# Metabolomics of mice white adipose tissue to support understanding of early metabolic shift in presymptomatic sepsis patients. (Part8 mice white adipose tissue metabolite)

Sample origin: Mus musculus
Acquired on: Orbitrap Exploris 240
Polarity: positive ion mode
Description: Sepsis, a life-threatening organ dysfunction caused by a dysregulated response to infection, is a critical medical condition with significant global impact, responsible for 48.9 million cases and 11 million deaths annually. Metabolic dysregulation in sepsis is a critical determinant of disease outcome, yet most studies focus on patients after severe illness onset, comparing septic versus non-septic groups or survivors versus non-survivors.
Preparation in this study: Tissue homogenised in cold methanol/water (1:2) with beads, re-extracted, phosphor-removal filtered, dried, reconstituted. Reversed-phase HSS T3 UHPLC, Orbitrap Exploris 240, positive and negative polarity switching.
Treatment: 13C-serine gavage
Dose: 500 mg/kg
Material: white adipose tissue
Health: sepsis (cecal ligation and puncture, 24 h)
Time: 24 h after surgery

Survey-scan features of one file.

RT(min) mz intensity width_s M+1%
7.20 330.239 3.3e5 3 -
7.20 671.867 2.9e5 3 -
7.20 130.159 1.5e5 17 -
7.21 726.659 3.4e5 3 -
7.21 117.091 3.3e5 5 -
7.21 726.431 3.2e5 3 -
7.21 645.879 3.2e5 3 -
7.21 629.365 1.9e5 3 -
7.21 175.133 1.6e5 4 -
7.22 273.167 5.4e5 5 -
7.22 756.629 5.2e5 3 -
7.22 164.074 4.4e5 3 -
7.22 337.125 4.3e5 3 -
7.22 756.429 3.3e5 3 -
7.22 756.829 3.0e5 4 -
7.22 775.779 2.9e5 3 138
7.22 207.159 2.9e5 5 -
7.22 630.525 1.9e5 3 -
7.22 207.099 1.8e5 5 -
7.22 215.128 1.8e5 6 -
7.22 856.448 1.6e5 3 -
7.22 181.122 1.6e5 17 -
7.22 121.101 1.5e5 8 -
7.22 322.915 1.4e5 14 -
7.22 116.986 1.3e5 15 -
7.23 315.168 1.1e6 3 -
7.23 825.212 6.8e5 3 63
7.23 824.960 4.4e5 3 158
7.23 167.107 3.9e5 12 -
7.23 759.702 3.3e5 3 -
7.23 809.111 3.1e5 3 -
7.23 665.420 2.8e5 3 -
7.23 888.499 2.5e5 3 -
7.23 817.470 2.2e5 3 -
7.23 861.148 1.9e5 4 104
7.24 155.047 1.4e6 3 -
7.24 199.094 1.1e6 3 -
7.24 177.112 1.1e6 3 -
7.24 103.039 1.1e6 3 -
7.24 127.015 5.4e5 3 -
